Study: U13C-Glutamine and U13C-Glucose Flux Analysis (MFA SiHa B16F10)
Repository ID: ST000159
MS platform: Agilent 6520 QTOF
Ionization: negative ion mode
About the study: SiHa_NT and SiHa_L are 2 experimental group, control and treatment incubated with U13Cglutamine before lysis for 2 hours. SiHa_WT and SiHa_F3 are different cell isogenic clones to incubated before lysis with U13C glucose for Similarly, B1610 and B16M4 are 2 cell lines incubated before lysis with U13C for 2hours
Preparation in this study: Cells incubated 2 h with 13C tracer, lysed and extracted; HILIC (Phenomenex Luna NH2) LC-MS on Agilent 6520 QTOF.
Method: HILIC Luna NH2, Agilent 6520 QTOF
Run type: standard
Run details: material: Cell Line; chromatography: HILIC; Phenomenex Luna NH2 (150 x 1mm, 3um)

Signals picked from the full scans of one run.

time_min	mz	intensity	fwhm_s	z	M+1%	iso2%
16.13	285.104	2.4e3	10	-	-	-
16.15	173.079	1.6e3	59	-	-	-
16.15	448.266	1.5e3	41	-	-	-
16.15	404.234	1.2e3	52	-	-	-
16.15	291.104	1.1e3	9	-	-	-
16.16	491.302	9.8e2	23	-	-	-
16.18	238.987	2.4e3	31	-	-	-
16.18	192.072	2.3e3	220	-	-	-
16.18	156.951	1.9e3	9	-	-	-
16.18	253.024	1.6e3	15	-	-	-
16.18	358.883	1.4e3	54	-	-	-
16.18	449.287	1.3e3	48	-	-	-
16.18	463.276	1.2e3	18	-	-	-
16.18	176.987	1.1e3	9	-	-	-
16.21	233.049	2.0e3	21	-	-	-
16.23	188.982	1.0e3	9	-	-	-
16.25	564.054	1.1e3	15	-	-	-
16.25	594.063	1.1e3	19	-	-	-
16.26	433.279	1.1e3	20	-	-	-
16.26	111.012	1.0e3	6	-	-	-
16.28	312.983	1.1e3	21	-	-	-
16.30	247.055	1.3e3	12	-	-	-
16.30	176.931	1.0e3	21	-	-	-
16.31	285.102	2.4e3	11	-	-	-
16.31	118.025	2.1e3	15	-	-	-
16.33	320.162	9.5e2	9	-	-	-
16.38	193.057	2.3e3	117	-	-	-
16.38	274.028	1.9e3	12	-	-	-
16.38	147.030	1.1e3	27	-	-	-
16.40	275.107	2.3e3	34	-	-	-
16.40	712.136	1.4e3	16	1	34	-
16.41	678.097	2.4e3	21	-	-	-
16.41	386.972	1.8e3	10	-	-	-
16.41	393.073	1.0e3	9	-	-	-
16.43	822.106	1.5e3	18	1	37	-
16.43	348.561	1.2e3	18	-	-	-
16.43	806.628	1.1e3	14	-	-	-
16.45	304.168	1.1e3	21	-	-	-
16.45	334.144	1.1e3	13	-	-	-
16.46	720.106	1.4e3	16	-	-	-
16.46	682.126	1.4e3	22	-	-	-
16.46	888.123	1.3e3	22	-	-	-
16.46	391.948	1.0e3	24	-	-	-
16.46	261.126	1.0e3	8	-	-	-
16.46	680.110	1.0e3	22	-	-	-
16.46	393.948	1.0e3	11	-	-	-
16.46	461.286	9.6e2	25	-	-	-
16.48	746.121	9.9e2	13	2	48	-
16.50	332.559	1.8e3	24	-	-	-
16.50	156.947	1.7e3	6	-	-	-
16.50	436.956	1.4e3	22	-	-	-
16.50	129.022	1.0e3	11	-	-	-
16.50	714.119	9.8e2	24	-	-	-
16.51	880.017	2.4e3	6	-	-	-
16.51	255.233	2.2e3	38	1	22	-
16.51	198.996	1.9e3	6	-	-	-
16.51	145.016	1.8e3	11	-	-	-
16.51	1030.018	1.5e3	8	-	-	-
16.51	997.011	1.0e3	8	-	-	-
16.53	782.133	2.3e3	24	1	44	-
16.53	1036.150	2.0e3	15	1	48	-
16.53	370.022	1.6e3	11	-	-	-
16.53	790.158	1.2e3	19	-	-	-
16.53	112.937	1.1e3	13	-	-	-
16.55	208.074	1.5e3	9	-	-	-
16.55	429.023	1.5e3	13	-	-	-
16.55	708.083	1.4e3	22	-	-	-
16.55	337.899	1.2e3	19	-	-	-
16.55	408.012	1.0e3	24	-	-	-
16.55	223.046	1.0e3	11	-	-	-
16.55	447.996	9.8e2	15	-	-	-
16.56	332.987	1.6e3	22	-	-	-
16.56	403.029	1.5e3	10	-	-	-
16.56	410.966	1.1e3	15	-	-	-
16.56	459.302	1.0e3	9	-	-	-
16.58	792.136	1.8e3	24	-	-	-
16.58	309.993	1.2e3	18	-	-	-
16.58	916.120	1.2e3	16	-	-	-
16.58	192.992	1.0e3	14	-	-	-
16.60	253.020	2.0e3	18	-	-	-
16.60	490.044	1.6e3	16	-	-	-
16.60	427.068	1.3e3	14	-	-	-
16.60	904.101	1.1e3	13	1	48	-
16.61	511.023	1.7e3	17	-	-	-
16.61	349.018	1.2e3	12	-	-	-
16.61	1096.171	1.2e3	13	1	38	-
16.61	267.031	1.1e3	14	-	-	-
16.61	427.073	1.1e3	11	-	-	-
16.63	1066.160	1.5e3	19	1	48	-
16.63	482.977	1.5e3	10	-	-	-
16.63	176.934	1.4e3	6	-	-	-
16.63	312.989	1.4e3	12	-	-	-
16.63	954.157	1.0e3	13	1	46	-
16.65	344.989	1.7e3	11	-	-	-
16.65	768.091	1.3e3	22	-	-	-
16.65	307.992	1.2e3	15	-	-	-
16.65	702.077	1.2e3	21	-	-	-
16.65	334.867	1.2e3	6	-	-	-
16.65	190.977	1.1e3	22	-	-	-
16.65	512.985	9.8e2	10	-	-	-
